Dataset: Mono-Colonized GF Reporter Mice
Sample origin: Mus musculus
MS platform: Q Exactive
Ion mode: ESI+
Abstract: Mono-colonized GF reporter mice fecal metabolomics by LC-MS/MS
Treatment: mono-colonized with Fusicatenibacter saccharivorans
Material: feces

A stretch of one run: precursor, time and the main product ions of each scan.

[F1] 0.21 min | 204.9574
80.9480 100
90.9767 12

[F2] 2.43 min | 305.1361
84.0808 12
86.0965 17
90.9768 17
109.0647 9
114.0664 17
140.0710 7
206.0433 8
258.1607 7
287.1258 19
305.1359 100

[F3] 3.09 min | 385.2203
81.0702 8
109.1014 11
133.1016 12
135.1171 12
137.0963 8
175.1483 8
191.1432 13
193.1594 7
211.1696 10
385.2200 100
